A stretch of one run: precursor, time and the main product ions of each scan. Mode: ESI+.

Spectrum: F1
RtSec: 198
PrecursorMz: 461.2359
mz_array: [461.2373,275.3067,140.9895,185.0507,391.9414,459.2287,255.0825,153.0587,458.7640,378.0739,219.0723,450.0007,399.2410,403.1803,417.9281,411.2151,243.0946,261.0387]
intensity_array: [100,11,11,11,10,10,10,9,9,8,8,8,8,7,7,7,7,7]

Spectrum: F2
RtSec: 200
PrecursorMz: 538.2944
mz_array: [538.2938,535.2711,535.7878,247.0970,166.0901,259.0844,359.2364,310.9974,520.1728,177.1092,179.0214,259.1202,267.0568,288.0988,270.0449,153.0564,184.0718,497.0538]
intensity_array: [100,18,14,10,10,10,9,8,8,7,7,7,7,7,7,6,6,6]

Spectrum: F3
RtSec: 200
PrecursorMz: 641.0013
mz_array: [641.0063,309.1024,408.9866,562.0080,461.9203,602.0211,478.5628,638.3073,201.0416,338.8456,435.0709,504.1938,80.9507,252.9199,402.1220,587.5227,323.1627,229.9232]
intensity_array: [100,23,22,22,22,20,20,20,19,17,17,17,16,16,16,16,16,15]

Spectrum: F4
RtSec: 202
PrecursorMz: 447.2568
mz_array: [447.2567,429.2114,101.0583,151.0249,209.0775,342.0031,445.2265,179.0046,242.0736,309.1469,163.1145,399.1721,351.0277,336.1183,393.2689,123.0382,201.1218,224.0562]
intensity_array: [100,9,6,6,6,6,6,6,6,6,5,5,5,5,5,5,5,5]

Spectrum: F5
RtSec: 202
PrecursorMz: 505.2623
mz_array: [505.2609,503.2292,274.0022,445.6796,469.2160,399.6517,417.0997,436.1353,183.0146,284.1044,409.1938,122.0920,156.0750,277.0963,293.0052,323.0526,388.0321,447.2606]
intensity_array: [100,10,9,7,7,7,6,6,6,6,5,5,5,5,5,5,5,5]

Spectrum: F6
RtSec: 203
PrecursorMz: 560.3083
mz_array: [560.3104,558.2938,346.0689,243.0453,552.2949,145.0913,232.0759,386.2029,394.2359,558.2534,411.0489,547.1494,234.0850,320.9874,549.8123,285.0918,557.8441,127.0733]
intensity_array: [100,15,11,10,10,9,9,9,9,9,9,8,8,8,8,8,7,7]

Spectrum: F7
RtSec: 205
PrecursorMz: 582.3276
mz_array: [582.3251,184.0733,579.3091,209.0789,133.0863,317.0908,557.3060,284.0945,579.3770,126.0901,137.0607,441.1289,218.0706,217.1957,451.0291,371.9792,393.1275,457.2756]
intensity_array: [100,21,18,14,13,12,12,11,11,10,10,10,10,10,10,9,9,9]

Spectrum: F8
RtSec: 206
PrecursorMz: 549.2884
mz_array: [549.2869,547.2706,129.0581,387.1049,301.9708,262.0643,404.0552,233.0892,281.0778,294.9357,338.0354,459.1179,371.1367,471.1911,320.0314,157.0160,202.0667,354.1404]
intensity_array: [100,18,8,8,7,6,6,6,6,6,6,6,6,6,6,5,5,5]

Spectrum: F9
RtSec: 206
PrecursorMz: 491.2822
mz_array: [491.2810,489.2616,489.2253,335.2242,397.0359,109.0578,361.1870,488.3200,150.0647,263.0627,281.0129,133.0841,242.0966,281.2176,338.9442,335.1790,430.1156,178.0535]
intensity_array: [100,17,12,9,9,8,6,6,6,6,6,6,6,6,6,5,5,5]

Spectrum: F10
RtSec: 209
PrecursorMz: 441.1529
mz_array: [441.1550,439.1882,203.0640,438.2626,231.0654,407.1136,415.1606,264.9545,315.2348,247.0491,347.9426,339.1194,208.9583,191.1036,238.1685,337.1179,374.2267,167.0790]
intensity_array: [100,11,7,7,6,5,5,5,5,4,4,4,4,4,4,4,4,3]

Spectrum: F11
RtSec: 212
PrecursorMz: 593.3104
mz_array: [593.3152,590.3299,184.0742,240.8464,423.2109,152.0599,340.6684,284.1320,247.0864,394.1202,482.1857,505.6535,265.1548,287.1735,368.1496,591.2433,293.1290,418.1651]
intensity_array: [100,14,12,9,9,8,8,8,8,8,8,8,8,8,8,8,7,7]

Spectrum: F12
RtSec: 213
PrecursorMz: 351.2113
mz_array: [351.2135,349.1633,349.1977,333.1975,247.0637,337.1417,306.9484,101.0180,241.1121,308.1308,348.7487,318.9522,307.1207,211.1410,339.1575,349.3014,195.1017,230.0877]
intensity_array: [100,13,10,9,7,6,5,5,5,5,5,5,5,4,4,4,4,4]

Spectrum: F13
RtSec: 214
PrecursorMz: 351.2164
mz_array: [351.2124,349.1729,146.0730,327.1324,333.2440,209.0564,211.0962,310.1497,251.1266,307.9473,318.1433,327.0509,172.1130,123.0428,161.0651,129.0710,144.0938,326.0871]
intensity_array: [100,14,9,8,8,8,8,7,7,6,6,6,5,5,5,5,5,5]

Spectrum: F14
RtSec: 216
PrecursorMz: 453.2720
mz_array: [215.1274,451.2654,435.2603,435.2300,146.0944,133.0898,89.0651,450.2642,330.8242,216.1620,305.0519,308.9314,434.0799,336.0308,420.1254,451.7318,447.0915,186.0941]
intensity_array: [100,46,17,12,11,10,10,10,9,9,9,8,8,7,7,7,7,7]

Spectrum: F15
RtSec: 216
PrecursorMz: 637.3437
mz_array: [637.3418,524.3984,381.1336,635.2720,157.0477,635.3317,508.2704,437.7124,595.0427,217.0928,400.1213,153.0945,275.0510,408.1292,589.1151,265.8493,359.2185,323.1068]
intensity_array: [100,10,9,8,8,7,7,7,7,7,7,6,6,6,6,6,6,6]

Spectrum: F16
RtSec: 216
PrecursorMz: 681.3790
mz_array: [89.0575,509.1056,301.0861,532.0876,622.0220,435.0856,561.7430,287.9469,417.4615,421.0779,235.1486,95.0863,434.1664,377.1568,637.7893,133.0835,365.0652,412.4839]
intensity_array: [100,79,75,73,73,66,64,61,55,55,54,52,52,50,50,48,48,48]

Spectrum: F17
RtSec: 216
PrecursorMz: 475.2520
mz_array: [475.2534,166.0846,473.2668,306.1722,331.2178,188.0996,223.1284,131.0035,162.0676,279.0399,133.0682,416.1584,89.0604,165.0934,170.0781,457.1910,472.2701,151.0881]
intensity_array: [100,6,5,4,4,4,4,4,4,4,3,3,3,3,3,3,3,3]

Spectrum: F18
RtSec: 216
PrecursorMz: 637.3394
mz_array: [637.3383,635.2090,205.1258,247.9362,564.2554,297.1386,496.6605,310.9138,401.1493,278.7710,546.2607,576.0447,186.9638,225.1126,331.0057,526.6760,581.9673,215.1290]
intensity_array: [100,12,10,10,10,10,10,9,9,9,9,9,8,8,8,8,8,8]

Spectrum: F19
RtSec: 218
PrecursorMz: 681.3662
mz_array: [681.3674,285.0733,622.0504,679.3330,293.1055,249.0437,213.1577,531.1517,177.0548,589.1755,529.5547,532.1002,326.1107,107.0846,368.1094,465.9359,559.1981,643.1791]
intensity_array: [100,9,8,8,7,6,5,5,5,5,5,5,4,4,4,4,4,4]

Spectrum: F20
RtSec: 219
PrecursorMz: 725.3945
mz_array: [725.3950,622.0276,528.6564,89.0583,239.9651,245.1383,723.4038,388.6523,403.6727,175.0388,450.5421,722.2630,361.0441,566.5107,357.0241,433.0197,413.0335,575.0106]
intensity_array: [100,11,10,9,8,8,8,7,7,7,7,7,7,6,6,6,6,6]

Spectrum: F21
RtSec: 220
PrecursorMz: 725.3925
mz_array: [725.3915,722.3859,385.2958,620.5444,229.0176,642.0010,651.2423,256.0533,388.1230,580.0392,315.0624,519.1624,591.2803,541.6501,611.4794,721.4049,706.4562,395.4249]
intensity_array: [100,6,5,5,4,4,4,4,4,4,4,4,3,3,3,3,3,3]

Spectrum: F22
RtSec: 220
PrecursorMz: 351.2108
mz_array: [351.2146,349.1997,349.1555,324.1354,276.9919,305.1800,165.1296,217.0997,306.9545,80.0519,198.0903,318.9972,183.0039,335.1536,177.0051,199.1391,161.1016,176.0694]
intensity_array: [100,14,10,6,6,6,6,6,6,5,5,5,5,5,5,5,4,4]

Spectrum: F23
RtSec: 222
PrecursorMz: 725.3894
mz_array: [725.3915,396.0959,153.0339,247.0504,662.1086,630.6276,373.0966,651.6738,363.2266,507.6188,611.6467,345.0472,533.0156,534.1495,555.2910,723.1300,714.4454,721.2943]
intensity_array: [100,7,7,6,6,5,5,5,5,5,5,5,5,5,5,5,5,5]

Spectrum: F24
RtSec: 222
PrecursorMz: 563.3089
mz_array: [563.3041,561.2618,363.1399,317.0312,392.2336,528.2686,270.0068,389.2042,547.9565,560.3399,124.0862,225.0681,336.1800,163.1245,138.0907,333.1703,337.1245,540.9583]
intensity_array: [100,5,4,4,3,3,3,3,3,3,3,3,3,3,3,3,3,3]

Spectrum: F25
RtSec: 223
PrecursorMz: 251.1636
mz_array: [251.1635,202.0771,131.9949,180.0456,120.0914,146.9999,181.0860,193.1173]
intensity_array: [100,7,6,5,5,4,4,3]

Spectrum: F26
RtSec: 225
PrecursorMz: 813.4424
mz_array: [813.4418,446.9700,809.5204,207.9698,506.1534,809.4312,367.0296,402.2793,687.5549,400.0966,554.4529,514.4472,631.5854,250.9285,493.2382,309.0233,380.1187,609.4431]
intensity_array: [100,3,3,3,3,3,3,3,2,2,2,2,2,2,2,2,2,2]

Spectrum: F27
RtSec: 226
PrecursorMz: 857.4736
mz_array: [857.4688,644.0261,533.0333,622.0301,389.0349,687.6089,205.0450,853.4982,449.9973,716.6990,700.1651,853.4188,394.8949,547.0823,463.9760,693.9989,241.1383,486.5493]
intensity_array: [100,9,7,7,7,7,6,6,6,6,6,6,6,6,5,5,5,5]

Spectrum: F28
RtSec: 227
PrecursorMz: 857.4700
mz_array: [857.4671,854.7015,477.9393,446.9108,745.1950,615.9643,537.7559,654.0765,669.3469,324.9314,644.0101,237.1088,459.4062,123.0395,165.0286,457.5517,316.9785,556.8871]
intensity_array: [100,8,7,6,6,5,5,5,5,5,5,5,5,4,4,4,4,4]

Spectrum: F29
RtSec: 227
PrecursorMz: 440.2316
mz_array: [440.2271,437.7177,376.6983,202.0231,410.1239,437.2910,215.2183,181.0483,206.8892,438.2221,170.0255,234.0255,253.0210,121.0722,166.0673,251.1297,303.0889,133.0863]
intensity_array: [100,23,15,14,14,13,12,12,12,12,11,10,10,10,10,10,10,9]

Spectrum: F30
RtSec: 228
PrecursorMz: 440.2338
mz_array: [440.2324,437.2344,437.2917,133.0875,215.1322,420.2441,121.0795,171.0999,431.0997,279.0919,413.9893,354.1927,299.1851,175.0547,325.0690,148.0060,205.0792,285.0479]
intensity_array: [100,19,17,15,15,12,11,10,9,9,9,8,7,7,7,7,7,7]

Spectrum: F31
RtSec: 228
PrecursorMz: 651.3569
mz_array: [651.3568,308.0068,648.3913,649.3361,645.2556,552.0983,393.1595,489.1114,614.8183,614.1219,137.0618,491.9160,357.0598,451.0851,547.2450,184.0729,209.0778,339.9716]
intensity_array: [100,17,16,15,13,12,12,11,11,10,10,10,9,9,9,9,9,9]

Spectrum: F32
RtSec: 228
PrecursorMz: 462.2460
mz_array: [462.2441,459.2352,459.7387,442.2477,460.2505,219.1164,291.3161,359.1794,308.1457,97.0301,443.2252,151.0782,289.0986,143.0861,442.7479,411.0427,460.3495,453.6711]
intensity_array: [100,25,21,21,15,9,8,8,8,7,7,7,7,7,7,7,7,7]

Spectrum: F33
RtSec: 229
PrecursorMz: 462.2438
mz_array: [462.2445,125.0970,177.1120,89.0595,460.2613,215.1242,459.2507,459.7366,442.2192,449.2400,241.1476,312.9503,99.0762,137.0688,187.0438,352.1802,176.0185,251.0777]
intensity_array: [100,10,10,8,7,7,7,6,5,5,5,4,4,4,4,4,4,4]

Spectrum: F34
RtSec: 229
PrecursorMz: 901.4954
mz_array: [901.4988,357.1243,669.1455,633.2136,506.1446,328.8960,453.2754,476.0003,673.9644,416.1524,463.0996,699.6769,455.2013,622.0233,215.1114,719.6941,810.6594,518.8397]
intensity_array: [100,7,7,6,5,5,5,5,5,5,5,5,5,5,4,4,4,4]

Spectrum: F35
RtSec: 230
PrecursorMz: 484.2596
mz_array: [484.2603,481.2491,464.2558,339.1709,215.1337,215.0885,401.0245,435.7672,482.0912,215.0542,269.1422,99.0436,207.0535,387.1981,402.0951,422.2388,178.0156,252.9992]
intensity_array: [100,19,12,11,10,9,9,9,9,8,8,8,8,8,8,8,7,7]

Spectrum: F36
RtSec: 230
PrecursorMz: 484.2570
mz_array: [484.2564,464.2565,481.2478,464.7604,482.2492,396.1949,89.0649,481.7528,331.0802,215.1281,367.6975,277.1463,143.1073,323.3242,259.1504,331.1998,189.0735,249.0232]
intensity_array: [100,20,13,11,9,9,7,7,6,6,6,6,5,5,5,5,5,5]

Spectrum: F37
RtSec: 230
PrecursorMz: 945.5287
mz_array: [945.5247,311.0038,408.2365,501.0671,627.9733,706.9632,411.1100,623.0254,649.9703,545.4474,850.9835,381.1091,359.2531,361.0137,473.1684,707.9951,475.1407,626.9529]
intensity_array: [100,8,7,7,7,7,7,7,7,6,6,6,6,6,6,6,6,6]

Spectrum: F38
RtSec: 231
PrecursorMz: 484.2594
mz_array: [484.2568,481.7517,482.2430,481.2542,215.1248,464.2697,133.0901,475.2775,177.1140,216.1346,89.0597,263.1104,330.1614,244.9474,121.0769,481.2168,137.0681,199.1336]
intensity_array: [100,14,10,8,7,6,5,5,4,4,4,3,3,3,3,3,3,3]

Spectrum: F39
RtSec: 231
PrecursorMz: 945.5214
mz_array: [945.5253,943.5340,343.3357,335.9932,789.1099,437.2174,355.0801,183.0446,943.4745,261.0753,260.0810,449.2382,486.5736,132.9879,329.3037,472.0744,520.1980,662.0538]
intensity_array: [100,14,12,11,11,10,10,10,10,9,9,9,8,8,8,8,8,8]

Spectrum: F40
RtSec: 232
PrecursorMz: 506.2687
mz_array: [506.2692,486.2775,503.2440,504.2896,215.1288,259.1542,135.1221,410.2417,251.0813,480.4507,159.0384,208.1329,398.2232,503.7112,337.1192,457.0131,503.7669,288.1578]
intensity_array: [100,19,12,11,10,8,7,7,6,6,6,6,6,6,5,5,5,5]

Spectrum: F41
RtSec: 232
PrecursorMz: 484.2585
mz_array: [484.2599,121.0758,89.0570,481.2357,259.1516,316.1496,177.1111,481.7641,262.1753,215.1248,411.0136,144.0751,255.9507,322.0571,399.7150,135.0782,311.1748,482.0578]
intensity_array: [100,24,16,16,15,13,13,13,11,10,10,9,9,9,9,9,9,9]

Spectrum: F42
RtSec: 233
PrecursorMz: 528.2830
mz_array: [528.2837,525.2736,133.0886,508.2885,525.3152,215.1471,108.0790,89.0661,446.9839,141.0958,80.0635,305.0272,352.1783,501.1805,251.0801,287.0972,291.1868,355.1289]
intensity_array: [100,22,14,12,11,8,8,8,6,6,6,6,6,6,5,5,5,5]

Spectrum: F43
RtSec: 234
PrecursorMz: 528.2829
mz_array: [528.2819,525.2695,508.2885,525.7743,418.2331,215.1317,216.1509,127.1123,526.2864,153.0154,222.0858,508.7866,509.2854,99.0433,513.2579,353.0675,432.2495,442.7482]
intensity_array: [100,14,11,9,6,5,4,4,4,4,4,4,4,4,4,4,4,4]

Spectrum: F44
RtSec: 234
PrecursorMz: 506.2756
mz_array: [506.2690,215.1283,133.0858,177.1094,89.0617,504.2571,503.2621,503.2910,503.2281,429.2547,199.1406,360.0820,387.2414,221.1385,146.0937,233.0847,250.0472,259.1514]
intensity_array: [100,37,26,23,19,16,15,13,12,12,11,9,9,9,8,8,8,8]

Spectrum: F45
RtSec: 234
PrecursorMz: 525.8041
mz_array: [523.2385,523.2601,215.1285,508.7819,421.1817,481.0995,365.0109,325.1228,403.2371,409.2309,509.3113,462.0785,285.1292,357.2341,202.0242,387.1100,198.9096,424.2029]
intensity_array: [100,87,82,74,72,70,69,67,65,65,65,59,57,57,56,56,54,54]

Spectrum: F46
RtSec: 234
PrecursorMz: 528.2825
mz_array: [528.2818,215.1270,525.2710,525.7809,354.2184,525.2329,519.3143,509.2999,495.2962,508.2820,519.8109,255.1128,216.1350,99.0374,339.0894,400.2373,251.0767,263.0872]
intensity_array: [100,22,13,8,6,5,5,5,4,4,4,4,4,4,4,4,3,3]

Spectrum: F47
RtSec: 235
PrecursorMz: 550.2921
mz_array: [550.2919,547.2925,277.1098,205.0332,537.3227,454.7626,151.0390,521.2673,226.1266,219.0582,356.9952,548.2631,413.0215,472.1420,358.0793,419.0261,387.1581,392.0176]
intensity_array: [100,25,13,12,11,10,9,9,9,9,9,9,8,8,8,8,7,7]

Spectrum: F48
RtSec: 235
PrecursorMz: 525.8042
mz_array: [508.2817,508.7949,524.2479,215.1304,121.0747,193.1232,523.2601,195.0696,523.0614,181.0489,432.2363,303.1793,89.0581,309.1610,195.0281,246.1501,363.2053,151.0090]
intensity_array: [100,67,65,63,55,55,54,47,42,41,37,36,35,35,34,34,34,33]

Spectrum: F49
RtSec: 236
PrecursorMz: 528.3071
mz_array: [133.0830,215.1267,145.0881,508.2844,420.2300,250.0817,216.1362,363.1669,196.0930,267.0956,175.0992,455.3641,525.7889,525.2859,97.1075,121.0767,445.0170,500.2489]
intensity_array: [100,87,58,39,34,30,29,29,28,26,25,25,25,23,22,22,21,21]

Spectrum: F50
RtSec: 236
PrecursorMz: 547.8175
mz_array: [215.1304,530.3286,121.0680,337.1158,269.0200,191.0209,428.0807,454.2707,139.0750,454.1248,474.2522,203.0268,291.1245,516.2610,165.0656,347.1746,533.3086,163.0195]
intensity_array: [100,69,64,40,39,38,38,38,37,37,37,36,36,36,33,33,33,32]

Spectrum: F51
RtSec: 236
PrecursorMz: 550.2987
mz_array: [550.2971,547.2903,215.1246,548.7897,539.8109,530.8037,548.2935,547.8051,247.1364,399.2214,101.0581,493.2546,508.2960,161.0576,303.1862,487.2813,133.0863,228.0588]
intensity_array: [100,11,9,8,8,7,7,7,5,4,4,4,4,4,4,4,4,4]

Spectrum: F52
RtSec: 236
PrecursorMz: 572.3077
mz_array: [572.3072,569.2990,552.3160,569.8271,311.6800,570.2963,552.8132,207.1446,199.0654,397.1438,449.0795,551.7886,277.0964,531.1976,347.2008,377.1465,430.8524,199.9898]
intensity_array: [100,29,19,13,13,12,11,10,9,9,9,9,8,8,8,8,8,8]

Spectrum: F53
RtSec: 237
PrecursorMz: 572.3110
mz_array: [572.3091,569.3057,569.7967,570.3045,215.1341,569.8369,552.8242,563.8452,537.3304,508.2893,123.0794,302.6933,208.1206,292.2004,192.1186,339.1943,570.7962,473.2991]
intensity_array: [100,21,12,12,12,9,8,6,6,5,5,5,5,5,5,5,5,4]

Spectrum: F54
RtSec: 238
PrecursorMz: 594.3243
mz_array: [594.3208,591.8248,591.3331,592.3124,215.1271,574.8232,343.1684,506.2868,215.0549,173.0176,284.1459,321.1624,477.7351,315.9748,556.3003,454.0078,291.0805,479.2418]
intensity_array: [100,15,14,14,12,10,9,7,7,6,6,6,6,6,6,5,5,5]

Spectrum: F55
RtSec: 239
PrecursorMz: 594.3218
mz_array: [594.3239,591.3267,215.1269,89.0576,591.8253,574.8285,572.2959,133.0854,122.0991,145.0882,295.1762,570.2795,591.9586,189.1183,363.2260,535.0358,592.3390,539.6659]
intensity_array: [100,17,13,7,7,6,5,4,4,4,4,4,4,4,4,4,4,3]

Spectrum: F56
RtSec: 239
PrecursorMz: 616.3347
mz_array: [616.3403,540.0095,290.9283,287.9467,393.9693,246.9207,477.9848,289.9436,558.0193,413.9864,329.9565,212.9169,331.9532,245.9345,247.9317,351.9634,243.9389,288.9370]
intensity_array: [100,93,82,78,69,61,61,53,50,47,45,44,43,41,38,38,34,33]

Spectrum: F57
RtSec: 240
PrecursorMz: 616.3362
mz_array: [616.3336,475.9901,540.0049,245.9386,247.9343,269.9403,267.9374,227.9261,287.9474,289.9530,331.9539,246.9216,254.9238,311.9501,455.9847,613.3221,477.9866,393.9594]
intensity_array: [100,33,27,27,25,23,23,20,20,19,18,15,15,15,14,13,13,13]

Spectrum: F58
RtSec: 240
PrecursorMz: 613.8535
mz_array: [215.1294,121.0732,313.8331,537.2803,513.1448,443.2786,177.1133,494.7520,151.0784,577.2764,610.9779,156.9801,227.0681,373.0074,383.9688,563.1405,149.1031,307.0872]
intensity_array: [100,99,54,51,50,49,44,44,41,41,41,40,40,40,40,40,38,38]

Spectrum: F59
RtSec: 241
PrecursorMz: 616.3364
mz_array: [616.3409,540.0038,477.9905,455.9879,475.9972,246.9240,247.9340,245.9370,558.0095,269.9374,613.3276,331.9547,393.9771,413.9773,243.9424,351.9640,215.1319,287.9463]
intensity_array: [100,80,78,72,63,60,60,56,56,52,48,47,43,37,34,34,31,31]

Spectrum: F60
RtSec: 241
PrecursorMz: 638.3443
mz_array: [638.3505,635.3526,602.0260,589.7330,636.3286,145.0727,273.1476,211.0959,440.3472,462.0823,521.8051,481.2497,268.9858,517.2672,581.2158,598.9780,635.3054,207.1151]
intensity_array: [100,21,17,12,11,11,9,9,9,9,9,8,8,8,7,7,7,7]

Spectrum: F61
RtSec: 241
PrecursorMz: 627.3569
mz_array: [624.0367,624.3292,618.3533,625.3189,89.0574,215.1243,625.0363,487.2935,309.9411,619.2233,451.1182,292.9414,321.1755,610.6661,495.2271,623.0198,165.9986,503.2694]
intensity_array: [100,35,26,22,17,16,16,15,13,13,13,12,12,10,10,10,9,9]

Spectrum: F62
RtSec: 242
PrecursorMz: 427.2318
mz_array: [427.2322,399.9805,403.1768,203.0587,225.0440,377.0265,415.0197,387.1996,371.2179,407.2099,194.0846,305.1107,151.0757,272.1598,297.1392,334.0567,397.2229,410.9912]
intensity_array: [100,12,10,10,9,9,9,9,8,8,7,7,6,6,6,6,6,6]

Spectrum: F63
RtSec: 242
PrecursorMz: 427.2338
mz_array: [427.2313,425.2502,225.1167,303.0352,368.1256,425.0853,137.0554,189.0415,344.1531,353.8459,208.0527,143.1130,390.0121,145.1029,196.1248,219.0941,322.2069,204.1294]
intensity_array: [100,12,9,9,8,8,6,6,6,6,6,6,6,5,5,5,5,5]

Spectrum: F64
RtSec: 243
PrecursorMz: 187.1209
mz_array: [187.1237,132.9573,181.1024,118.9437,147.0705,162.9874,184.0745,175.9690,163.1033,184.9921,140.1111]
intensity_array: [100,9,9,8,8,8,8,6,6,6,5]

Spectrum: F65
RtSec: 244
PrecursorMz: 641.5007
mz_array: [622.0310,639.3487,602.0433,434.9998,602.1102,621.3551,601.9844,247.0862,511.0388,525.2893,523.2761,214.9651,271.1402,360.1233,361.2487,470.1613,215.9463,274.9355]
intensity_array: [100,94,77,71,65,65,62,60,58,58,56,54,54,54,54,54,52,52]

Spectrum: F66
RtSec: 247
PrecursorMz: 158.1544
mz_array: [158.1557,106.9932,125.0048,102.0865,134.0435,134.9997,116.9792]
intensity_array: [100,19,11,8,8,6,5]

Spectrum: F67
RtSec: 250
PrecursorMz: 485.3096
mz_array: [485.3076,483.2603,213.1102,123.0452,332.0434,461.1682,81.0682,418.9727,443.9947,267.0735,329.0706,101.0556,133.0748,172.0643,345.8955,227.0782,277.1681,351.0340]
intensity_array: [100,14,11,8,8,8,8,8,8,7,7,7,7,6,6,6,6,6]

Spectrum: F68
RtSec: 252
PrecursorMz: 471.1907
mz_array: [471.1898,301.0959,263.0821,469.2600,227.0636,245.0744,319.1129,370.0862,210.0489,274.9341,283.0908,362.1598,203.0320,175.0699,259.0844,250.1037,283.1210,189.0933]
intensity_array: [100,31,27,24,23,23,20,18,14,12,11,11,10,10,10,9,9,9]

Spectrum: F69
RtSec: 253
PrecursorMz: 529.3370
mz_array: [529.3330,527.2838,373.2177,390.9300,123.1202,527.7800,251.1423,351.6530,471.7657,333.2054,526.5095,495.2431,491.9941,236.1444,261.9803,333.2599,443.1769,334.9934]
intensity_array: [100,25,12,10,10,10,9,9,8,8,8,8,8,7,7,7,7,7]

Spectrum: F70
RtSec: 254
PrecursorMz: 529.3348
mz_array: [529.3372,373.2259,107.0875,445.9003,227.1369,527.2646,375.1625,283.0799,305.1427,145.0461,201.1019,309.1859,317.1957,471.3380,515.3486,163.0665,277.1248,365.1631]
intensity_array: [100,7,7,7,7,7,6,6,6,6,6,6,6,5,5,5,5,5]

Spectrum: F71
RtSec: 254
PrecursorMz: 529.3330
mz_array: [529.3338,526.2941,473.9518,131.0776,388.9052,461.2307,373.2381,203.1111,457.0131,507.0747,305.0219,279.2617,289.0972,141.0521,199.0592,262.0727,189.1775,225.0543]
intensity_array: [100,12,9,8,8,8,8,8,8,8,8,7,7,7,7,7,7,7]

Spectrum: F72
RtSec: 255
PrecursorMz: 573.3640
mz_array: [573.3608,379.2096,514.9714,557.3278,396.7060,425.1135,489.9444,529.1589,499.2776,263.0830,254.1455,217.7470,454.7423,463.4467,525.2006,382.1145,557.2715,95.0842]
intensity_array: [100,11,11,11,10,10,10,10,10,10,9,9,9,9,9,8,8,8]

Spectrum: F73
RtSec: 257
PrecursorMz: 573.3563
mz_array: [573.3564,249.1115,571.3613,427.8108,137.0996,225.1487,280.1628,565.3253,358.2000,484.2282,90.0647,409.0480,465.2502,570.2061,267.0906,506.7238,490.7232,375.2032]
intensity_array: [100,15,12,11,10,10,10,10,9,9,9,9,9,9,8,8,8,8]

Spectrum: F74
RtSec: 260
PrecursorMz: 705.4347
mz_array: [644.0097,705.4453,703.3664,703.4093,381.8983,176.1195,497.0936,518.0786,201.1163,667.2823,274.0228,491.5779,702.3643,308.1445,628.2734,644.3518,702.7225,702.8256]
intensity_array: [100,65,9,8,8,7,7,7,7,7,7,7,7,6,6,6,6,6]
